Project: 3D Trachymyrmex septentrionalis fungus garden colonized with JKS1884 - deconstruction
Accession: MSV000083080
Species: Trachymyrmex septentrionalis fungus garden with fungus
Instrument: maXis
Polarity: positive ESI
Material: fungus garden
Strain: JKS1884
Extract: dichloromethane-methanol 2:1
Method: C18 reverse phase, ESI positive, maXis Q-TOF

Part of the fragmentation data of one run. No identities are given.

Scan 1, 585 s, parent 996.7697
277.213 [0.48]
301.207 [0.65]
313.268 [0.34]
333.207 [0.51]
335.220 [0.48]
337.174 [0.72]
339.187 [0.56]
375.254 [0.41]
709.461 [0.72]
723.477 [0.40]
725.485 [0.36]
727.517 [0.35]
751.498 [0.41]
837.594 [0.38]
839.620 [0.55]
869.579 [0.45]
911.621 [1.00]
912.668 [0.35]

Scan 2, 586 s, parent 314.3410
184.207 [0.04]
198.217 [0.03]
226.252 [0.20]
227.252 [0.05]
244.265 [0.04]
254.282 [0.07]
268.302 [0.07]
282.314 [1.00]
283.319 [0.20]
284.324 [0.06]
314.339 [0.16]

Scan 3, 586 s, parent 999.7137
335.219 [0.29]
337.176 [0.41]
339.185 [0.32]
671.489 [0.43]
687.486 [0.29]
709.469 [0.30]
727.509 [0.44]
728.512 [0.25]
741.526 [0.31]
749.504 [0.29]
751.511 [0.40]
821.589 [0.39]
839.598 [0.79]
840.602 [0.36]
853.621 [0.37]
911.622 [0.86]
912.625 [0.62]
999.709 [1.00]

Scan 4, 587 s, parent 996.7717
333.201 [0.39]
337.173 [0.67]
353.168 [0.30]
671.486 [0.44]
687.481 [0.56]
709.463 [0.34]
725.521 [0.32]
727.505 [0.47]
728.515 [0.36]
741.527 [0.39]
751.515 [0.45]
765.532 [0.33]
837.612 [0.41]
839.602 [0.60]
840.594 [0.30]
853.615 [0.48]
911.617 [1.00]
912.618 [0.47]

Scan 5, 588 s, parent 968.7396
277.218 [0.44]
335.216 [0.57]
501.358 [0.54]
683.485 [0.55]
685.466 [0.88]
699.510 [0.51]
701.499 [1.00]
715.511 [0.64]
725.501 [0.47]
795.575 [0.44]
811.557 [0.40]
813.586 [0.54]
827.592 [0.41]
845.579 [0.84]
885.616 [0.69]
901.720 [0.62]
902.746 [0.50]
965.690 [0.43]

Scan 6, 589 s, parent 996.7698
335.218 [0.64]
337.170 [0.36]
339.192 [0.46]
353.165 [0.45]
527.376 [0.46]
687.480 [0.49]
709.474 [0.73]
725.531 [0.42]
727.509 [1.00]
728.511 [0.41]
737.498 [0.57]
741.516 [0.44]
837.604 [0.35]
839.591 [0.44]
853.609 [0.47]
854.618 [0.35]
871.599 [0.67]
911.620 [0.73]

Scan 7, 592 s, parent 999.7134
181.046 [0.22]
405.223 [0.25]
687.484 [0.25]
699.479 [0.26]
711.484 [0.67]
712.485 [0.42]
713.488 [0.22]
725.503 [0.37]
726.507 [0.19]
727.487 [0.24]
837.579 [0.32]
839.589 [0.30]
853.574 [0.21]
871.592 [1.00]
872.593 [0.45]
873.600 [0.80]
997.697 [0.20]
999.716 [0.68]

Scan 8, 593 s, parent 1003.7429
265.138 [0.17]
305.134 [0.16]
319.225 [0.13]
389.229 [0.17]
405.224 [0.26]
565.339 [0.15]
589.333 [0.21]
601.375 [0.16]
687.481 [0.29]
688.482 [0.15]
701.459 [0.17]
711.482 [0.21]
719.473 [0.16]
839.598 [0.14]
871.591 [0.14]
873.602 [0.42]
874.612 [0.24]
1003.745 [1.00]

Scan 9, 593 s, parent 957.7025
377.259 [0.16]
449.284 [0.19]
501.354 [0.16]
573.374 [0.14]
629.468 [0.14]
672.491 [0.16]
685.474 [0.16]
699.529 [0.14]
701.491 [0.17]
717.488 [0.20]
757.524 [0.20]
773.587 [0.15]
811.596 [0.20]
829.579 [0.40]
869.612 [0.67]
870.617 [0.27]
901.716 [0.16]
957.706 [1.00]

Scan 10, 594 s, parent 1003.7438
589.338 [0.67]
590.337 [0.32]
601.376 [0.12]
687.477 [0.30]
688.499 [0.12]
701.459 [0.13]
702.464 [0.15]
719.468 [0.22]
720.477 [0.11]
725.466 [0.14]
743.472 [0.35]
744.472 [0.23]
855.588 [0.19]
856.597 [0.14]
873.608 [0.75]
874.617 [0.44]
875.606 [0.14]
1003.744 [1.00]

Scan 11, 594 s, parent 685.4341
173.129 [0.01]
184.095 [0.01]
197.049 [0.01]
266.163 [0.01]
303.221 [0.01]
307.261 [0.04]
308.269 [0.01]
423.198 [0.06]
424.218 [0.03]
497.272 [0.02]
498.265 [0.01]
573.285 [0.01]
573.312 [0.02]
623.438 [0.01]
629.372 [0.21]
630.372 [0.06]
631.381 [0.01]
685.434 [1.00]

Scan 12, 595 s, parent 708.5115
277.213 [0.06]
300.329 [0.16]
327.073 [0.06]
383.137 [0.21]
439.202 [0.72]
440.208 [0.19]
441.198 [0.09]
495.266 [0.98]
496.270 [0.45]
497.265 [0.13]
551.334 [1.00]
552.329 [0.41]
553.331 [0.08]
607.392 [0.63]
608.388 [0.30]
663.449 [0.20]
664.469 [0.07]
706.505 [0.07]

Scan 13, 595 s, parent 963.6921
317.203 [0.29]
335.215 [0.28]
336.221 [0.15]
611.386 [0.16]
653.466 [0.29]
725.502 [0.28]
726.514 [0.16]
796.596 [0.15]
837.585 [0.15]
875.601 [0.20]
876.622 [0.22]
877.615 [1.00]
878.624 [0.32]
879.646 [0.16]
903.727 [0.21]
947.689 [0.21]
948.698 [0.18]
961.720 [0.15]

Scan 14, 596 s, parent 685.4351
173.139 [0.02]
227.120 [0.02]
237.102 [0.01]
274.195 [0.01]
307.262 [0.02]
335.251 [0.01]
375.285 [0.01]
417.299 [0.02]
423.202 [0.03]
424.226 [0.01]
441.206 [0.02]
518.358 [0.01]
554.336 [0.01]
573.309 [0.02]
629.371 [0.18]
630.376 [0.06]
631.381 [0.04]
685.434 [1.00]

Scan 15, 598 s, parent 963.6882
335.219 [0.44]
485.357 [0.29]
651.459 [0.43]
653.475 [0.33]
723.473 [0.44]
725.500 [0.43]
765.520 [0.56]
766.533 [0.30]
835.577 [0.33]
836.620 [0.34]
837.577 [0.30]
838.602 [0.25]
875.602 [0.47]
876.606 [0.32]
877.617 [1.00]
878.622 [0.57]
947.696 [0.29]
963.689 [0.51]

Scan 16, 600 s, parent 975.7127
181.047 [0.11]
253.063 [0.17]
333.212 [0.18]
501.359 [0.16]
573.371 [0.15]
643.454 [0.16]
661.464 [0.18]
673.464 [0.21]
685.480 [0.19]
713.527 [0.15]
755.584 [0.12]
811.563 [0.24]
815.594 [0.12]
845.571 [0.28]
846.581 [0.18]
873.614 [0.15]
941.716 [0.12]
975.709 [1.00]

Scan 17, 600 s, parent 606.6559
109.100 [0.02]
267.263 [0.06]
271.323 [0.02]
282.322 [0.04]
296.327 [0.06]
297.324 [0.02]
298.307 [0.02]
300.319 [0.02]
323.327 [0.06]
324.334 [0.02]
327.225 [0.02]
328.351 [0.04]
340.392 [0.06]
352.391 [0.02]
356.395 [0.02]
590.648 [0.04]
604.671 [0.05]
606.653 [1.00]

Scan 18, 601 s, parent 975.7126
181.048 [0.15]
253.069 [0.13]
377.270 [0.16]
391.281 [0.13]
449.294 [0.13]
461.354 [0.14]
477.355 [0.11]
505.348 [0.11]
661.473 [0.13]
685.460 [0.13]
755.586 [0.14]
757.493 [0.20]
811.572 [0.18]
815.602 [0.17]
845.570 [0.26]
846.573 [0.12]
942.700 [0.11]
975.717 [1.00]

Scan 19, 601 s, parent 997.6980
513.359 [0.25]
673.457 [0.51]
685.471 [0.65]
686.472 [0.33]
695.488 [0.25]
696.489 [0.39]
697.482 [0.38]
713.494 [0.45]
737.496 [1.00]
738.497 [0.66]
739.502 [0.26]
753.487 [0.51]
769.477 [0.23]
807.575 [0.41]
808.571 [0.28]
825.588 [0.87]
826.588 [0.63]
997.696 [0.44]

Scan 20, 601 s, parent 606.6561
165.055 [0.03]
267.267 [0.05]
270.311 [0.02]
282.313 [0.03]
296.329 [0.04]
300.320 [0.02]
323.329 [0.02]
324.333 [0.03]
328.355 [0.07]
340.395 [0.04]
352.395 [0.06]
353.396 [0.02]
590.661 [0.06]
604.460 [0.02]
604.489 [0.02]
604.561 [0.02]
604.643 [0.06]
606.654 [1.00]

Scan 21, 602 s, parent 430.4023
107.090 [0.06]
123.084 [0.06]
133.103 [0.05]
149.139 [0.06]
161.129 [0.08]
177.164 [0.05]
202.158 [0.05]
256.201 [0.05]
284.330 [0.06]
336.359 [0.10]
354.367 [0.21]
355.385 [0.07]
383.406 [0.06]
385.411 [0.05]
398.376 [0.06]
414.411 [0.05]
428.300 [0.10]
430.406 [1.00]

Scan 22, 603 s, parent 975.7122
207.099 [0.10]
328.357 [0.18]
377.264 [0.11]
461.360 [0.12]
643.458 [0.17]
645.470 [0.21]
661.463 [0.36]
662.472 [0.16]
675.483 [0.15]
755.578 [0.13]
787.575 [0.15]
797.593 [0.14]
813.615 [0.13]
815.607 [0.41]
816.600 [0.21]
829.613 [0.12]
941.714 [0.10]
975.714 [1.00]

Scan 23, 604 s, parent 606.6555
239.095 [0.04]
267.267 [0.08]
268.268 [0.03]
284.333 [0.02]
296.323 [0.03]
300.328 [0.02]
323.333 [0.08]
328.364 [0.07]
338.375 [0.03]
340.396 [0.03]
352.390 [0.04]
354.370 [0.02]
356.386 [0.03]
591.663 [0.02]
603.494 [0.40]
604.499 [0.45]
604.660 [0.05]
606.654 [1.00]

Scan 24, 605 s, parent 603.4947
124.091 [0.01]
137.064 [0.01]
177.051 [0.01]
269.243 [0.01]
284.332 [0.02]
305.244 [0.01]
309.269 [0.01]
323.335 [0.03]
340.392 [0.01]
352.403 [0.01]
354.364 [0.01]
435.319 [0.01]
566.451 [0.01]
601.360 [0.01]
601.478 [0.02]
601.544 [0.01]
601.581 [0.01]
603.494 [1.00]

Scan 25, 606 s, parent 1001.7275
337.169 [0.28]
661.456 [0.17]
669.459 [0.17]
685.461 [0.20]
687.482 [0.35]
697.461 [0.53]
698.464 [0.40]
699.479 [0.22]
701.478 [0.16]
711.477 [0.24]
713.473 [0.21]
727.497 [0.16]
825.584 [0.25]
826.586 [0.21]
841.619 [0.30]
855.633 [0.17]
871.586 [0.27]
1001.728 [1.00]

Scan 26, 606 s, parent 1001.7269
527.361 [0.24]
687.480 [0.27]
697.470 [0.55]
698.469 [0.58]
699.479 [0.33]
709.491 [0.24]
711.485 [0.49]
712.482 [0.22]
725.496 [0.34]
727.492 [0.24]
825.597 [0.21]
837.597 [0.22]
839.597 [0.26]
841.606 [0.39]
871.596 [0.44]
872.593 [0.23]
913.648 [0.37]
1001.735 [1.00]

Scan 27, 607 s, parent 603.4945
95.093 [0.03]
109.099 [0.02]
149.132 [0.02]
197.114 [0.02]
207.100 [0.08]
251.043 [0.02]
256.256 [0.02]
269.241 [0.02]
307.225 [0.02]
308.267 [0.02]
349.195 [0.03]
377.307 [0.02]
435.304 [0.02]
503.403 [0.02]
563.444 [0.02]
601.420 [0.02]
601.485 [0.08]
603.496 [1.00]

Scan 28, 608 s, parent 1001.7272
527.365 [0.16]
697.463 [0.31]
698.464 [0.22]
699.478 [0.32]
711.478 [0.61]
712.490 [0.24]
713.500 [0.25]
725.499 [0.28]
726.485 [0.17]
751.504 [0.22]
839.599 [0.24]
841.622 [0.45]
842.633 [0.22]
871.591 [0.38]
872.588 [0.17]
913.637 [0.36]
914.628 [0.18]
1001.722 [1.00]

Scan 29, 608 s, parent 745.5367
157.105 [0.03]
247.131 [0.09]
335.219 [0.13]
433.306 [1.00]
434.310 [0.38]
435.319 [0.07]
492.322 [0.09]
505.330 [0.09]
657.445 [0.44]
658.448 [0.23]
659.466 [0.05]
727.528 [0.04]
728.538 [0.05]
745.535 [0.11]

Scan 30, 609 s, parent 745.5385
247.129 [0.05]
317.212 [0.04]
335.218 [0.12]
336.222 [0.03]
433.307 [1.00]
434.310 [0.27]
435.315 [0.04]
492.318 [0.09]
505.327 [0.06]
657.450 [0.26]
658.453 [0.13]
659.447 [0.04]
727.531 [0.03]
728.533 [0.03]
745.545 [0.06]

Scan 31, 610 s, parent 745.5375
335.219 [0.18]
336.220 [0.04]
378.322 [0.04]
433.306 [1.00]
434.311 [0.30]
435.311 [0.04]
449.298 [0.03]
492.319 [0.15]
493.326 [0.06]
505.329 [0.10]
506.331 [0.04]
519.341 [0.05]
616.447 [0.11]
617.451 [0.06]
657.445 [0.17]
658.460 [0.06]
728.530 [0.03]
745.539 [0.08]

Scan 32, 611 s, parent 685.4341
553.330 [0.01]
685.435 [1.00]

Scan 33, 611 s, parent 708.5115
439.202 [0.18]
440.207 [0.04]
495.264 [0.96]
496.269 [0.31]
497.270 [0.04]
551.328 [1.00]
552.331 [0.34]
553.334 [0.07]
607.390 [0.82]
608.393 [0.36]
609.396 [0.08]
663.452 [0.45]
664.457 [0.23]
665.462 [0.06]

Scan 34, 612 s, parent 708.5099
439.202 [0.16]
440.206 [0.04]
495.264 [0.94]
496.267 [0.29]
497.270 [0.05]
551.326 [1.00]
552.330 [0.41]
553.335 [0.07]
607.390 [0.83]
608.393 [0.35]
609.395 [0.08]
663.451 [0.49]
664.456 [0.21]
665.461 [0.06]

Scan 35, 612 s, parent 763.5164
97.075 [0.04]
101.073 [1.00]
102.074 [0.10]
102.130 [0.64]
103.131 [0.03]
664.314 [0.04]

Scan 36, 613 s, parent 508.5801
240.273 [0.04]
272.307 [0.05]
356.385 [0.14]
505.346 [0.05]
508.578 [1.00]

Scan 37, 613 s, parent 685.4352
685.435 [1.00]

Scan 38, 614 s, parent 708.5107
383.137 [0.04]
439.199 [0.20]
440.198 [0.05]
495.263 [0.95]
496.267 [0.26]
497.266 [0.06]
551.325 [1.00]
552.330 [0.36]
553.347 [0.07]
607.392 [0.64]
608.391 [0.32]
609.394 [0.06]
663.454 [0.45]
664.455 [0.15]
665.465 [0.04]

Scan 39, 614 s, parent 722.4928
439.200 [0.18]
440.210 [0.05]
495.265 [0.65]
496.267 [0.18]
497.264 [0.05]
551.327 [0.57]
552.331 [0.16]
553.332 [0.06]
607.391 [0.39]
608.392 [0.16]
609.400 [0.04]
663.454 [0.19]
664.457 [0.08]
685.435 [1.00]
686.440 [0.06]

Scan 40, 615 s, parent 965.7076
317.209 [0.19]
335.219 [0.49]
565.389 [0.20]
573.384 [0.19]
653.478 [0.26]
708.494 [0.26]
725.495 [0.44]
726.503 [0.23]
747.518 [0.20]
748.525 [0.26]
749.525 [0.20]
764.595 [0.34]
765.528 [0.33]
859.609 [0.30]
877.618 [1.00]
878.617 [0.70]
947.704 [0.24]
965.707 [0.36]

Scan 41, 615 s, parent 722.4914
439.201 [0.11]
440.208 [0.03]
495.265 [0.52]
496.269 [0.14]
551.328 [0.51]
552.332 [0.17]
553.333 [0.03]
607.390 [0.32]
608.392 [0.14]
609.395 [0.03]
663.454 [0.19]
664.459 [0.08]
685.435 [1.00]
686.439 [0.05]

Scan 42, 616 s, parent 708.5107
439.203 [0.16]
440.206 [0.04]
495.264 [0.90]
496.268 [0.24]
497.269 [0.05]
551.327 [1.00]
552.331 [0.34]
553.335 [0.07]
607.390 [0.87]
608.393 [0.34]
609.395 [0.06]
663.453 [0.51]
664.456 [0.22]
665.461 [0.05]

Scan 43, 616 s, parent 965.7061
335.218 [0.43]
541.385 [0.31]
573.375 [0.36]
613.406 [0.50]
653.476 [0.37]
684.494 [0.36]
724.525 [0.42]
725.499 [0.59]
747.519 [0.39]
748.524 [0.57]
749.522 [0.34]
765.529 [0.71]
766.532 [0.35]
835.609 [0.36]
836.616 [0.35]
877.621 [1.00]
878.623 [0.54]
965.712 [0.67]

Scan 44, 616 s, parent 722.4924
439.203 [0.05]
495.265 [0.24]
496.268 [0.08]
551.327 [0.24]
552.329 [0.09]
607.391 [0.14]
608.392 [0.06]
663.454 [0.06]
664.457 [0.03]
685.436 [1.00]
686.437 [0.04]

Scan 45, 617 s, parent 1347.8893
685.434 [1.00]
686.438 [0.44]
687.442 [0.10]

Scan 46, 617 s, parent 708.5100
439.203 [0.18]
440.206 [0.06]
495.265 [1.00]
496.269 [0.29]
497.273 [0.06]
551.327 [0.94]
552.331 [0.32]
553.334 [0.07]
607.390 [0.69]
608.394 [0.28]
609.397 [0.06]
663.454 [0.41]
664.458 [0.20]
665.461 [0.05]

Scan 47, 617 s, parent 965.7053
335.217 [0.29]
573.376 [0.22]
613.408 [0.43]
653.473 [0.29]
669.469 [0.27]
685.465 [0.25]
724.521 [0.36]
725.504 [0.28]
749.499 [1.00]
750.502 [0.47]
765.521 [0.28]
819.579 [0.42]
820.577 [0.24]
837.588 [0.93]
838.589 [0.43]
877.617 [0.91]
878.618 [0.44]
965.708 [0.60]

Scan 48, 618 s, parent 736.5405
151.142 [0.50]
178.100 [0.55]
228.131 [0.69]
241.853 [0.51]
242.127 [0.44]
309.306 [0.44]
325.218 [0.41]
337.227 [0.44]
453.455 [0.41]
474.381 [1.00]
495.269 [0.49]
500.367 [0.60]
551.341 [0.53]
569.275 [0.52]
663.463 [0.57]
733.592 [0.69]
733.855 [0.50]
734.541 [0.59]

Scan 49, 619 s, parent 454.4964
131.086 [0.07]
157.181 [0.06]
216.234 [0.07]
254.278 [0.11]
282.282 [0.08]
282.314 [0.53]
283.320 [0.22]
284.329 [0.66]
285.331 [0.08]
296.330 [0.08]
300.328 [1.00]
301.320 [0.17]
302.329 [0.10]
324.324 [0.16]
326.337 [0.08]
352.397 [0.07]
452.488 [0.07]
454.496 [0.14]

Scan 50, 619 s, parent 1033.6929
217.081 [0.20]
229.081 [0.85]
257.113 [0.22]
263.128 [0.19]
325.211 [1.00]
339.191 [0.89]
340.191 [0.19]
341.205 [0.50]
342.205 [0.17]
357.194 [0.19]
373.242 [0.19]
399.246 [0.41]
653.475 [0.26]
685.463 [0.35]
749.495 [0.31]
819.588 [0.18]
837.584 [0.42]
965.709 [0.24]

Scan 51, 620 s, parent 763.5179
101.073 [1.00]
102.076 [0.11]
102.129 [0.11]
159.114 [0.03]
173.137 [0.04]
272.293 [0.03]
335.220 [0.04]
356.380 [0.07]
396.407 [0.04]
467.380 [0.04]
491.377 [0.04]
621.487 [0.03]
761.553 [0.03]

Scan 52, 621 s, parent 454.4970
98.077 [0.05]
112.123 [0.06]
254.290 [0.06]
263.129 [0.05]
268.297 [0.06]
272.299 [0.07]
282.315 [0.70]
283.320 [0.23]
284.329 [0.41]
285.331 [0.11]
296.337 [0.06]
300.281 [0.06]
300.326 [1.00]
301.321 [0.09]
308.330 [0.08]
326.341 [0.05]
338.380 [0.07]
454.497 [0.16]

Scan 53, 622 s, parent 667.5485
171.014 [0.01]
283.274 [0.02]
300.328 [0.06]
301.333 [0.03]
411.320 [0.02]
439.195 [0.04]
440.203 [0.02]
495.256 [0.01]
496.262 [0.02]
497.275 [0.01]
499.358 [0.02]
552.332 [0.02]
608.415 [0.02]
646.698 [0.02]
663.716 [0.01]
664.746 [0.03]
665.741 [0.03]
667.548 [1.00]

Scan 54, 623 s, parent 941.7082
253.069 [0.20]
335.223 [0.27]
461.361 [0.24]
629.473 [0.28]
682.511 [0.21]
701.499 [0.33]
766.518 [0.20]
795.599 [0.19]
812.611 [0.23]
813.570 [0.19]
813.609 [0.20]
851.617 [0.20]
853.619 [1.00]
854.619 [0.52]
923.703 [0.38]
924.705 [0.22]
939.690 [0.41]
941.710 [0.75]

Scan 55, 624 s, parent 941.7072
335.216 [0.41]
449.289 [0.26]
541.391 [0.24]
629.476 [0.54]
701.501 [0.31]
765.540 [0.23]
811.601 [0.31]
813.574 [0.25]
851.601 [0.40]
852.613 [0.30]
853.620 [1.00]
854.620 [0.65]
923.703 [0.33]
924.704 [0.24]
937.744 [0.25]
938.758 [0.29]
939.690 [0.31]
941.712 [0.79]

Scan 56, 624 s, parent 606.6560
123.043 [0.02]
166.165 [0.02]
267.270 [0.09]
268.272 [0.04]
284.334 [0.02]
285.337 [0.03]
296.330 [0.08]
323.329 [0.05]
324.329 [0.08]
328.353 [0.05]
340.395 [0.03]
352.398 [0.06]
354.404 [0.02]
356.385 [0.02]
370.366 [0.02]
603.545 [0.02]
604.671 [0.06]
606.657 [1.00]

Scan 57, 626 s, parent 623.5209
282.276 [0.03]
282.316 [0.02]
300.284 [0.02]
300.324 [0.12]
301.327 [0.03]
340.392 [0.02]
477.993 [0.03]
540.007 [0.06]
620.622 [0.03]
620.703 [0.60]
621.707 [0.37]
623.523 [1.00]

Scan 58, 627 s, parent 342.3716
100.116 [0.05]
142.160 [0.04]
198.219 [0.07]
212.236 [0.06]
240.265 [0.13]
254.283 [1.00]
255.288 [0.19]
256.300 [0.21]
267.129 [0.03]
272.294 [0.55]
273.299 [0.22]
282.313 [0.21]
284.263 [0.03]
298.342 [0.06]
310.341 [0.12]
340.397 [0.53]
342.373 [0.09]

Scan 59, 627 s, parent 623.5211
282.273 [0.02]
300.288 [0.04]
300.324 [0.13]
301.330 [0.03]
475.988 [0.02]
477.987 [0.02]
540.007 [0.05]
620.703 [0.54]
621.708 [0.34]
623.521 [1.00]

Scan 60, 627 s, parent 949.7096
319.224 [0.10]
637.482 [0.15]
653.475 [0.11]
669.464 [0.10]
696.493 [0.19]
709.500 [0.12]
779.585 [0.10]
780.585 [0.11]
809.597 [0.09]
820.610 [0.10]
860.621 [0.11]
861.620 [1.00]
862.627 [0.59]
863.623 [0.15]
931.694 [0.40]
932.705 [0.22]
933.702 [0.16]
949.710 [0.68]

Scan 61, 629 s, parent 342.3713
142.157 [0.07]
198.216 [0.04]
212.237 [0.04]
226.250 [0.12]
240.272 [0.06]
254.247 [0.04]
254.284 [1.00]
255.289 [0.23]
256.297 [0.04]
272.293 [0.64]
273.303 [0.08]
282.314 [0.14]
283.314 [0.06]
299.347 [0.05]
310.343 [0.15]
311.347 [0.06]
340.391 [0.45]
342.370 [0.17]

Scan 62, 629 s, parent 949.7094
319.222 [0.14]
637.479 [0.24]
653.474 [0.18]
669.464 [0.14]
696.489 [0.24]
709.502 [0.13]
780.584 [0.23]
809.589 [0.15]
820.614 [0.34]
821.621 [0.17]
837.626 [0.16]
861.620 [1.00]
862.621 [0.52]
863.631 [0.16]
931.698 [0.47]
932.700 [0.30]
933.702 [0.16]
949.709 [0.99]

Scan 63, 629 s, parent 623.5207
284.332 [0.04]
300.290 [0.05]
300.322 [0.19]
301.325 [0.04]
331.953 [0.03]
339.376 [0.03]
477.991 [0.03]
540.008 [0.07]
558.022 [0.03]
620.704 [1.00]
621.709 [0.62]
623.522 [0.53]

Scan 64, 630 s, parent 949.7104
319.221 [0.16]
335.218 [0.21]
637.480 [0.25]
696.494 [0.24]
709.501 [0.25]
779.579 [0.16]
780.586 [0.22]
809.593 [0.18]
819.612 [0.23]
820.618 [0.59]
821.619 [0.27]
837.622 [0.24]
838.622 [0.15]
861.622 [0.92]
862.625 [0.49]
931.699 [0.44]
932.704 [0.37]
949.712 [1.00]

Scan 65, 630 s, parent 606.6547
267.265 [0.07]
282.319 [0.05]
284.333 [0.03]
296.329 [0.10]
323.195 [0.03]
323.329 [0.06]
326.373 [0.03]
328.358 [0.05]
338.378 [0.02]
352.395 [0.06]
354.376 [0.03]
356.393 [0.03]
563.429 [0.02]
590.667 [0.03]
591.659 [0.02]
604.631 [0.06]
604.671 [0.05]
606.657 [1.00]

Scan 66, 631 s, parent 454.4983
209.081 [0.04]
282.316 [0.90]
283.317 [0.18]
284.329 [0.33]
285.333 [0.08]
300.327 [1.00]
301.332 [0.14]
308.327 [0.04]
454.503 [0.14]

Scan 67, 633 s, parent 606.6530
267.265 [0.08]
268.299 [0.02]
282.315 [0.03]
284.288 [0.01]
284.323 [0.02]
296.327 [0.02]
323.332 [0.03]
328.360 [0.09]
340.393 [0.02]
352.387 [0.05]
354.367 [0.02]
356.390 [0.02]
357.393 [0.01]
371.357 [0.01]
590.647 [0.02]
603.515 [0.01]
604.658 [0.05]
606.654 [1.00]

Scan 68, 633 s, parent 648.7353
123.122 [0.02]
173.105 [0.02]
248.133 [0.02]
284.325 [0.02]
300.297 [0.02]
311.336 [0.02]
312.275 [0.02]
328.352 [0.06]
340.380 [0.03]
341.388 [0.02]
366.365 [0.02]
430.272 [0.02]
508.587 [0.02]
592.651 [0.02]
645.456 [0.02]
646.731 [0.09]
648.736 [1.00]

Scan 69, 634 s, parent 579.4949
97.065 [0.01]
254.279 [0.01]
267.264 [0.03]
282.273 [0.01]
282.315 [0.01]
296.328 [0.03]
300.326 [0.13]
301.330 [0.02]
324.359 [0.02]
326.385 [0.02]
328.321 [0.01]
338.377 [0.01]
340.398 [0.01]
411.309 [0.01]
412.307 [0.01]
576.646 [0.03]
577.635 [0.02]
579.493 [1.00]

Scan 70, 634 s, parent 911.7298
335.216 [0.20]
377.269 [0.28]
461.362 [0.24]
473.286 [0.18]
545.381 [0.24]
656.501 [0.38]
657.501 [0.24]
669.505 [0.18]
670.490 [0.18]
739.593 [0.19]
740.592 [0.36]
757.585 [0.19]
781.594 [1.00]
782.598 [0.43]
783.612 [0.25]
785.629 [0.30]
894.725 [0.24]
911.735 [0.91]

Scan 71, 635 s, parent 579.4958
109.100 [0.01]
239.235 [0.01]
267.262 [0.01]
270.329 [0.01]
271.320 [0.01]
282.283 [0.01]
283.319 [0.01]
295.298 [0.01]
296.305 [0.01]
300.326 [0.12]
301.322 [0.01]
326.376 [0.01]
338.385 [0.01]
352.397 [0.01]
522.557 [0.01]
576.641 [0.03]
577.641 [0.01]
579.495 [1.00]

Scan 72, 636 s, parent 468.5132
240.275 [0.08]
272.294 [0.43]
273.305 [0.08]
282.311 [0.07]
296.298 [0.16]
297.295 [0.12]
298.306 [0.15]
299.303 [0.07]
300.321 [0.10]
314.301 [0.06]
338.376 [0.68]
339.382 [0.23]
340.394 [0.34]
341.396 [0.07]
356.388 [1.00]
357.386 [0.21]
366.406 [0.06]
468.513 [0.33]

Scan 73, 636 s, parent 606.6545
210.112 [0.02]
267.267 [0.04]
268.276 [0.02]
282.318 [0.04]
284.333 [0.02]
286.324 [0.02]
296.331 [0.05]
296.357 [0.02]
312.371 [0.02]
323.329 [0.06]
324.336 [0.03]
328.366 [0.04]
340.393 [0.04]
352.393 [0.09]
353.400 [0.02]
356.386 [0.03]
604.669 [0.05]
606.657 [1.00]

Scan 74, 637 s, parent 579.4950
140.139 [0.01]
268.297 [0.01]
282.269 [0.01]
282.310 [0.01]
284.334 [0.02]
285.288 [0.01]
296.334 [0.02]
297.332 [0.01]
300.325 [0.12]
301.329 [0.02]
323.320 [0.01]
324.333 [0.01]
326.372 [0.01]
356.392 [0.01]
411.304 [0.01]
576.632 [0.02]
577.644 [0.02]
579.494 [1.00]
